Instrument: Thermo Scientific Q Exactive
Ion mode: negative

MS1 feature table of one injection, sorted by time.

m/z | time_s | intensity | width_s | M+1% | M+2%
568.268 | 412 | 2.5e5 | 5 | - | -
524.300 | 413 | 8.8e5 | 4 | 25 | 33
508.340 | 413 | 3.5e5 | 4 | 24 | -
296.617 | 413 | 3.5e5 | 4 | - | -
498.263 | 413 | 2.5e5 | 8 | - | -
514.285 | 413 | 9.2e5 | 4 | 34 | 25
476.279 | 413 | 8.9e5 | 4 | 30 | -
192.067 | 413 | 5.4e5 | 6 | - | -
528.286 | 413 | 2.6e5 | 5 | - | -
478.295 | 413 | 5.0e5 | 4 | 30 | -
305.161 | 413 | 2.7e5 | 5 | - | -
504.310 | 413 | 2.4e5 | 4 | - | -
554.657 | 413 | 2.2e5 | 11 | - | -
313.239 | 413 | 2.2e5 | 4 | - | -
100.004 | 413 | 2.1e5 | 6 | - | -
496.269 | 414 | 3.9e5 | 5 | 30 | -
299.223 | 414 | 3.7e5 | 4 | - | -
571.289 | 414 | 3.6e5 | 5 | 35 | -
231.078 | 414 | 3.6e5 | 4 | - | -
352.989 | 414 | 5.7e5 | 73 | - | -
178.051 | 414 | 3.8e5 | 7 | - | -
518.989 | 414 | 2.4e5 | 21 | - | -
462.287 | 414 | 2.3e5 | 4 | - | -
146.967 | 414 | 5.2e5 | 104 | - | -
490.490 | 415 | 9.2e5 | 95 | - | -
489.491 | 415 | 8.2e5 | 96 | - | -
110.917 | 415 | 5.9e5 | 91 | - | -
516.991 | 415 | 5.2e5 | 66 | - | -
428.986 | 415 | 4.4e5 | 43 | - | -
277.478 | 415 | 3.2e5 | 40 | - | -
514.661 | 415 | 3.0e5 | 8 | - | -
596.496 | 415 | 2.7e5 | 11 | - | -
439.484 | 415 | 2.6e5 | 57 | - | -
70.927 | 415 | 2.4e5 | 16 | - | -
479.326 | 415 | 2.3e5 | 6 | - | -
946.010 | 415 | 2.2e5 | 7 | - | -
541.495 | 415 | 2.1e5 | 12 | - | -
127.944 | 415 | 1.0e6 | 84 | - | -
498.325 | 415 | 8.8e5 | 104 | - | -
332.479 | 415 | 5.3e5 | 117 | - | -
428.320 | 415 | 5.1e5 | 72 | - | -
438.485 | 415 | 5.1e5 | 10 | - | -
551.328 | 415 | 4.3e5 | 7 | - | -
784.338 | 415 | 3.5e5 | 10 | - | -
304.979 | 415 | 3.2e5 | 33 | - | -
802.671 | 415 | 2.6e5 | 18 | - | -
640.333 | 415 | 2.1e5 | 11 | - | -
436.488 | 415 | 8.0e5 | 95 | - | -
445.322 | 415 | 5.3e5 | 79 | - | -
444.656 | 415 | 4.8e5 | 64 | - | -
839.005 | 415 | 3.4e5 | 7 | - | -
803.337 | 415 | 2.3e5 | 51 | - | -
383.485 | 416 | 1.1e6 | 95 | - | -
435.490 | 416 | 7.9e5 | 73 | - | -
410.652 | 416 | 2.7e5 | 15 | - | -
544.491 | 416 | 2.5e5 | 47 | - | -
621.999 | 416 | 2.3e5 | 9 | - | -
660.664 | 416 | 2.3e5 | 21 | - | -
639.666 | 416 | 2.1e5 | 4 | - | -
108.920 | 416 | 1.7e6 | 103 | - | -
443.991 | 416 | 3.9e5 | 47 | - | -
514.994 | 416 | 3.4e5 | 65 | - | -
641.664 | 416 | 2.8e5 | 56 | - | -
458.996 | 416 | 2.7e5 | 81 | - | -
676.334 | 416 | 2.4e5 | 2 | - | -
732.000 | 416 | 2.3e5 | 15 | - | -
357.982 | 416 | 1.2e6 | 112 | - | -
299.986 | 416 | 1.2e6 | 114 | - | -
305.977 | 416 | 8.7e5 | 98 | - | -
488.493 | 416 | 7.1e5 | 76 | - | -
427.654 | 416 | 5.9e5 | 79 | - | -
466.984 | 416 | 5.1e5 | 59 | - | -
445.988 | 416 | 4.8e5 | 72 | - | -
274.483 | 416 | 3.9e5 | 24 | - | -
513.996 | 416 | 3.6e5 | 96 | - | -
300.985 | 416 | 3.6e5 | 78 | - | -
459.994 | 416 | 2.4e5 | 22 | - | -
482.655 | 416 | 2.3e5 | 15 | - | -
327.486 | 416 | 1.1e6 | 118 | - | -
353.988 | 416 | 9.5e5 | 102 | - | -
461.991 | 416 | 9.1e5 | 102 | - | -
275.481 | 416 | 4.9e5 | 50 | - | -
285.208 | 416 | 4.5e5 | 8 | 21 | -
487.495 | 416 | 4.4e5 | 10 | - | -
380.489 | 416 | 3.5e5 | 92 | - | -
623.996 | 416 | 3.5e5 | 7 | - | -
405.993 | 416 | 2.9e5 | 48 | - | -
597.495 | 416 | 2.6e5 | 13 | - | -
570.993 | 416 | 2.4e5 | 16 | - | -
569.994 | 416 | 2.2e5 | 7 | - | -
307.974 | 416 | 2.1e5 | 70 | - | -
768.001 | 416 | 2.0e5 | 10 | - | -
695.999 | 417 | 5.2e5 | 34 | - | -
640.999 | 417 | 2.7e5 | 16 | - | -
588.661 | 417 | 2.4e5 | 12 | - | -
106.923 | 417 | 1.7e6 | 109 | - | -
326.488 | 417 | 3.0e5 | 36 | - | -
291.210 | 417 | 2.9e5 | 31 | - | -
359.979 | 417 | 2.5e5 | 93 | - | -
433.492 | 417 | 2.1e5 | 10 | - | -
246.983 | 417 | 1.5e6 | 114 | - | -
460.993 | 417 | 1.3e6 | 104 | - | -
331.480 | 417 | 1.2e6 | 117 | - | -
407.990 | 417 | 1.2e6 | 95 | - | -
91.967 | 417 | 1.0e6 | 101 | - | -
411.984 | 417 | 9.3e5 | 100 | - | -
437.487 | 417 | 7.5e5 | 99 | - | -
384.484 | 417 | 7.5e5 | 85 | - | -
491.488 | 417 | 6.7e5 | 81 | - | -
302.982 | 417 | 6.4e5 | 86 | - | -
517.324 | 417 | 4.7e5 | 60 | - | -
276.480 | 417 | 4.5e5 | 86 | - | -
568.996 | 417 | 2.7e5 | 15 | - | -
178.950 | 417 | 2.0e5 | 103 | - | -
464.987 | 418 | 1.5e6 | 88 | 26 | -
382.487 | 418 | 1.2e6 | 91 | - | -
408.988 | 418 | 9.3e5 | 89 | - | -
515.993 | 418 | 9.1e5 | 89 | - | -
517.990 | 418 | 8.1e5 | 95 | - | -
381.488 | 418 | 8.1e5 | 100 | - | -
252.974 | 418 | 5.4e5 | 82 | - | -
426.323 | 418 | 4.5e5 | 36 | - | -
692.670 | 418 | 3.0e5 | 9 | - | -
410.985 | 418 | 8.4e5 | 89 | - | -
406.991 | 418 | 3.0e5 | 19 | - | -
598.494 | 418 | 2.3e5 | 13 | - | -
112.999 | 418 | 2.6e5 | 23 | - | -
172.098 | 418 | 2.3e5 | 17 | - | -
785.669 | 419 | 2.7e5 | 35 | - | -
139.043 | 419 | 2.7e5 | 12 | - | -
199.970 | 419 | 1.2e6 | 124 | - | -
203.043 | 419 | 4.3e5 | 13 | - | -
783.006 | 419 | 3.7e5 | 5 | - | -
481.324 | 419 | 3.4e5 | 4 | - | -
783.672 | 419 | 3.3e5 | 11 | - | -
496.328 | 419 | 2.8e5 | 8 | - | -
642.996 | 419 | 2.1e5 | 11 | - | -
358.981 | 419 | 9.9e5 | 102 | - | -
319.241 | 419 | 4.1e5 | 30 | - | -
543.493 | 419 | 3.5e5 | 37 | - | -
413.981 | 419 | 3.0e5 | 42 | - | -
164.012 | 419 | 2.5e5 | 12 | - | -
94.991 | 419 | 2.2e5 | 13 | - | -
492.487 | 420 | 4.5e5 | 73 | - | -
159.025 | 420 | 4.1e5 | 11 | - | -
595.497 | 420 | 2.5e5 | 12 | - | -
333.477 | 420 | 2.2e5 | 58 | - | -
131.035 | 420 | 1.2e6 | 20 | - | -
103.023 | 420 | 4.4e5 | 15 | - | -
146.046 | 420 | 2.4e5 | 16 | - | -
122.045 | 420 | 2.1e5 | 16 | - | -
105.019 | 420 | 2.5e5 | 15 | - | -
158.082 | 421 | 8.6e5 | 22 | - | -
143.035 | 421 | 2.2e5 | 32 | - | -
215.093 | 421 | 6.7e5 | 40 | - | -
542.494 | 421 | 2.7e5 | 20 | - | -
223.038 | 421 | 2.5e5 | 13 | - | -
102.020 | 421 | 4.3e5 | 13 | - | -
159.086 | 421 | 7.5e5 | 23 | - | -
464.302 | 421 | 4.6e5 | 13 | 32 | -
145.070 | 421 | 4.2e5 | 21 | - | -
144.030 | 422 | 7.9e5 | 19 | - | -
193.070 | 422 | 2.4e5 | 19 | - | -
147.049 | 422 | 2.4e5 | 15 | - | -
129.039 | 423 | 2.7e5 | 20 | - | -
100.040 | 423 | 2.4e5 | 22 | - | -
88.004 | 423 | 8.5e5 | 22 | - | -
198.954 | 423 | 5.0e5 | 12 | - | -
127.017 | 423 | 2.6e5 | 2 | - | -
90.011 | 423 | 2.1e5 | 19 | - | -
143.071 | 423 | 1.7e6 | 14 | 8 | -
130.059 | 424 | 2.8e5 | 10 | - | -
127.017 | 424 | 2.2e5 | 3 | - | -
200.932 | 424 | 2.4e5 | 12 | - | -
174.049 | 425 | 2.5e5 | 12 | - | -
144.870 | 425 | 9.0e5 | 12 | - | -
77.015 | 425 | 8.9e5 | 30 | - | -
117.056 | 425 | 3.8e5 | 40 | - | -
148.864 | 425 | 2.7e5 | 11 | - | -
146.867 | 426 | 8.6e5 | 12 | - | -
171.066 | 426 | 3.0e5 | 26 | - | -
99.009 | 426 | 6.0e5 | 8 | - | -
127.040 | 426 | 5.9e5 | 29 | - | -
96.922 | 426 | 9.4e5 | 18 | - | -
252.942 | 426 | 3.6e5 | 9 | - | -
102.020 | 426 | 3.3e5 | 6 | - | -
130.889 | 426 | 3.2e5 | 8 | - | -
108.902 | 426 | 3.1e5 | 17 | - | -
110.899 | 426 | 2.3e5 | 16 | - | -
87.009 | 427 | 1.6e6 | 63 | - | -
130.957 | 427 | 8.9e5 | 26 | - | -
216.981 | 427 | 7.5e5 | 10 | 10 | -
187.098 | 427 | 6.5e5 | 30 | 11 | -
167.066 | 427 | 5.3e5 | 31 | - | -
330.919 | 427 | 5.0e5 | 9 | 27 | 48
208.061 | 427 | 4.0e5 | 5 | - | -
201.077 | 427 | 3.7e5 | 22 | - | -
312.909 | 427 | 2.1e5 | 8 | - | -
208.935 | 427 | 1.1e6 | 4 | - | -
72.993 | 427 | 2.6e5 | 35 | - | -
159.066 | 427 | 7.9e5 | 30 | - | -
144.067 | 427 | 4.8e5 | 17 | - | -
210.932 | 427 | 4.7e5 | 4 | - | -
137.024 | 427 | 2.9e5 | 68 | - | -
220.971 | 427 | 2.4e5 | 6 | - | -
166.835 | 427 | 7.6e5 | 6 | - | -
105.038 | 427 | 3.8e5 | 59 | - | -
132.954 | 427 | 3.5e5 | 26 | - | -
168.914 | 427 | 2.7e5 | 12 | - | -
185.082 | 427 | 2.5e5 | 32 | - | -
204.043 | 428 | 1.5e6 | 6 | 8 | 33
150.056 | 428 | 1.2e6 | 7 | - | -
317.162 | 428 | 9.1e5 | 6 | 16 | -
247.082 | 428 | 4.7e5 | 9 | - | -
231.087 | 428 | 4.6e5 | 24 | - | -
155.911 | 428 | 4.1e5 | 5 | - | -
217.072 | 428 | 3.7e5 | 11 | - | -
168.832 | 428 | 3.5e5 | 4 | - | -
157.051 | 428 | 3.3e5 | 24 | - | -
203.056 | 428 | 3.1e5 | 10 | - | -
319.140 | 428 | 2.8e5 | 8 | - | -
174.964 | 428 | 2.5e5 | 5 | - | -
112.988 | 428 | 2.1e5 | 19 | - | -
166.051 | 428 | 3.9e5 | 24 | - | -
227.087 | 428 | 3.5e5 | 29 | - | -
138.056 | 428 | 2.7e5 | 8 | - | -
257.103 | 428 | 2.6e5 | 14 | - | -
122.061 | 428 | 2.6e5 | 6 | - | -
112.040 | 428 | 2.6e5 | 28 | - | -
235.072 | 428 | 3.9e5 | 6 | - | -
157.908 | 428 | 2.9e5 | 6 | - | -
272.035 | 428 | 2.2e5 | 6 | - | -
256.040 | 429 | 4.9e5 | 6 | - | -
125.900 | 429 | 2.7e5 | 2 | - | -
256.236 | 429 | 6.7e5 | 90 | - | -
171.103 | 429 | 4.3e5 | 89 | - | -
74.024 | 429 | 3.6e5 | 9 | - | -
150.887 | 429 | 2.5e5 | 13 | - | -
118.970 | 429 | 7.2e5 | 25 | - | -
191.020 | 429 | 6.7e5 | 10 | - | -
90.019 | 429 | 5.7e5 | 35 | - | -
175.025 | 430 | 2.8e5 | 9 | - | -
295.059 | 430 | 2.6e5 | 7 | - | -
119.947 | 430 | 7.4e5 | 49 | - | -
322.077 | 430 | 7.1e5 | 10 | - | -
224.068 | 430 | 6.3e5 | 8 | - | -
94.965 | 430 | 5.8e5 | 20 | - | -
273.067 | 430 | 5.8e5 | 7 | - | -
303.233 | 430 | 4.0e5 | 60 | - | -
234.048 | 430 | 3.6e5 | 8 | - | -
327.993 | 430 | 2.2e5 | 6 | - | -
221.034 | 430 | 9.6e5 | 12 | - | -
309.043 | 430 | 6.9e5 | 7 | - | -
192.959 | 430 | 6.6e5 | 25 | - | -
261.055 | 430 | 6.1e5 | 6 | - | -
111.020 | 430 | 5.7e5 | 29 | - | -
214.072 | 430 | 5.3e5 | 6 | - | -
218.034 | 430 | 3.1e5 | 9 | - | -
155.010 | 430 | 2.9e5 | 26 | - | -
296.029 | 430 | 2.7e5 | 9 | - | -
243.124 | 430 | 2.7e5 | 10 | - | -
229.997 | 430 | 2.7e5 | 10 | - | -
311.040 | 430 | 2.6e5 | 6 | - | -
152.884 | 430 | 2.5e5 | 14 | - | -
257.140 | 430 | 2.0e5 | 11 | - | -
229.072 | 431 | 4.1e5 | 10 | - | -
148.040 | 431 | 2.8e5 | 12 | - | -
229.108 | 431 | 2.3e5 | 23 | - | -
184.927 | 431 | 3.1e5 | 5 | - | -
281.043 | 431 | 2.6e5 | 6 | - | -
203.093 | 431 | 2.4e5 | 16 | - | -
259.082 | 431 | 2.3e5 | 12 | - | -
223.025 | 431 | 2.2e5 | 11 | - | -
175.001 | 431 | 2.1e5 | 8 | - | -
258.055 | 431 | 1.1e6 | 10 | 10 | -
226.012 | 431 | 1.1e6 | 12 | - | -
182.930 | 431 | 6.4e5 | 6 | - | -
215.056 | 431 | 5.6e5 | 10 | - | -
173.009 | 431 | 5.6e5 | 13 | - | -
219.087 | 431 | 4.6e5 | 11 | - | -
157.087 | 431 | 4.2e5 | 25 | - | -
259.155 | 431 | 4.2e5 | 23 | - | -
194.046 | 431 | 4.0e5 | 9 | - | -
111.009 | 431 | 3.2e5 | 22 | - | -
192.030 | 431 | 3.0e5 | 10 | - | -
243.087 | 431 | 2.7e5 | 20 | - | -
135.045 | 431 | 2.7e5 | 94 | - | -
121.944 | 431 | 2.6e5 | 48 | - | -
245.067 | 431 | 2.4e5 | 13 | - | -
195.007 | 431 | 2.3e5 | 8 | - | -
294.032 | 432 | 8.4e5 | 8 | - | -
257.176 | 432 | 7.9e5 | 11 | 18 | -
210.983 | 432 | 7.3e5 | 14 | - | -
173.004 | 432 | 4.4e5 | 15 | - | -
228.009 | 432 | 3.8e5 | 15 | - | -
253.032 | 432 | 3.2e5 | 12 | - | -
366.142 | 432 | 3.1e5 | 7 | - | -
209.949 | 432 | 8.5e5 | 7 | 12 | 15
97.029 | 432 | 7.5e5 | 9 | - | -
273.171 | 432 | 5.0e5 | 12 | 22 | -
246.056 | 432 | 4.4e5 | 27 | - | -
161.046 | 432 | 3.2e5 | 23 | - | -
135.895 | 432 | 3.1e5 | 17 | - | -
125.900 | 432 | 2.4e5 | 3 | - | -
131.071 | 432 | 2.4e5 | 175 | - | -
99.009 | 432 | 8.2e5 | 26 | - | -
98.025 | 432 | 6.1e5 | 26 | - | -
175.061 | 432 | 2.7e5 | 17 | - | -
243.082 | 432 | 2.5e5 | 22 | - | -
136.892 | 432 | 8.6e5 | 19 | - | -
187.061 | 432 | 4.9e5 | 23 | - | -
113.024 | 432 | 2.5e5 | 60 | - | -
194.956 | 433 | 2.3e5 | 23 | - | -
98.967 | 433 | 1.6e6 | 24 | - | -
85.029 | 433 | 7.5e5 | 14 | - | -
389.291 | 433 | 6.5e5 | 113 | - | -
263.097 | 433 | 2.7e5 | 22 | - | -
136.052 | 433 | 2.6e5 | 30 | - | -
151.040 | 433 | 2.4e5 | 45 | - | -
116.072 | 433 | 1.0e6 | 83 | - | -
195.030 | 433 | 1.0e6 | 21 | - | -
74.024 | 433 | 3.8e5 | 3 | - | -
125.900 | 433 | 3.0e5 | 5 | - | -
303.083 | 434 | 3.8e5 | 12 | - | -
284.268 | 434 | 6.4e5 | 63 | - | -
279.233 | 434 | 4.5e5 | 56 | - | -
632.301 | 434 | 2.7e5 | 17 | - | -
145.016 | 434 | 2.3e5 | 3 | - | -
118.041 | 435 | 3.0e5 | 28 | - | -
146.008 | 435 | 2.5e5 | 12 | - | -
256.077 | 435 | 1.3e6 | 18 | - | -
236.005 | 435 | 3.6e5 | 70 | - | -
101.026 | 435 | 2.8e5 | 7 | - | -
102.018 | 436 | 2.5e5 | 14 | - | -
281.249 | 436 | 4.5e5 | 61 | - | -
255.083 | 436 | 4.1e5 | 16 | - | -
105.989 | 438 | 1.7e6 | 64 | - | -
254.016 | 438 | 1.5e6 | 101 | - | -
125.900 | 438 | 2.8e5 | 3 | - | -
91.031 | 438 | 4.5e5 | 8 | - | -
243.160 | 438 | 1.0e6 | 21 | - | -
266.090 | 439 | 3.9e5 | 16 | - | -
183.061 | 439 | 3.6e5 | 27 | - | -
106.041 | 440 | 6.3e5 | 1 | - | -
327.115 | 440 | 4.5e5 | 16 | - | -
330.089 | 440 | 2.5e5 | 15 | - | -
125.900 | 442 | 3.0e5 | 8 | - | -
91.031 | 443 | 5.8e5 | 10 | - | -
130.051 | 444 | 6.6e5 | 49 | - | -
127.001 | 444 | 4.5e5 | 40 | - | -
140.965 | 444 | 3.3e5 | 5 | - | -
106.041 | 445 | 6.9e5 | 2 | - | -
74.025 | 445 | 3.4e5 | 18 | - | -
83.025 | 445 | 3.3e5 | 79 | - | -
141.070 | 447 | 3.8e5 | 4 | - | -
140.963 | 448 | 3.9e5 | 5 | - | -
157.037 | 449 | 1.5e6 | 18 | 5 | -
125.900 | 450 | 2.9e5 | 5 | - | -
140.964 | 450 | 4.1e5 | 5 | - | -
156.991 | 451 | 1.0e6 | 170 | - | -
106.041 | 451 | 3.6e5 | 2 | - | -
299.006 | 454 | 2.1e5 | 36 | - | -
140.962 | 455 | 3.8e5 | 6 | - | -
223.020 | 456 | 5.2e5 | 42 | - | -
141.070 | 456 | 4.0e5 | 2 | - | -
125.900 | 456 | 3.5e5 | 7 | - | -
229.145 | 456 | 2.4e5 | 44 | - | -
133.051 | 456 | 2.1e5 | 30 | - | -
218.007 | 457 | 3.6e5 | 45 | - | -
201.026 | 458 | 7.1e5 | 46 | - | -
234.976 | 458 | 5.3e5 | 44 | - | -
437.214 | 460 | 2.9e5 | 11 | 24 | -
151.026 | 460 | 7.2e5 | 14 | - | -
74.024 | 460 | 3.5e5 | 3 | - | -
236.971 | 460 | 2.3e5 | 44 | - | -
125.900 | 461 | 2.7e5 | 3 | - | -
146.082 | 461 | 2.5e5 | 17 | - | -
300.107 | 461 | 2.1e5 | 14 | - | -
125.900 | 463 | 2.9e5 | 16 | - | -
74.025 | 467 | 3.2e5 | 6 | - | -
181.014 | 468 | 2.1e5 | 39 | - | -
160.061 | 469 | 6.1e5 | 16 | - | -
74.025 | 469 | 3.6e5 | 4 | - | -
140.963 | 470 | 3.3e5 | 3 | - | -
215.129 | 471 | 4.2e5 | 32 | - | -
349.081 | 471 | 5.2e5 | 19 | 14 | -
116.035 | 473 | 1.3e6 | 25 | - | -
74.025 | 473 | 3.6e5 | 16 | - | -
141.071 | 474 | 3.1e5 | 11 | - | -
155.035 | 476 | 2.7e5 | 12 | - | -
99.045 | 477 | 4.8e5 | 16 | - | -
157.014 | 477 | 2.6e5 | 13 | - | -
201.113 | 477 | 1.2e6 | 19 | 11 | -
203.056 | 477 | 8.0e5 | 14 | - | -
187.025 | 477 | 3.7e5 | 11 | - | -
185.022 | 477 | 2.9e5 | 11 | - | -
221.046 | 477 | 2.4e5 | 14 | - | -
257.103 | 477 | 2.3e5 | 14 | - | -
197.082 | 477 | 2.2e5 | 11 | - | -
159.066 | 478 | 1.5e6 | 16 | 10 | -
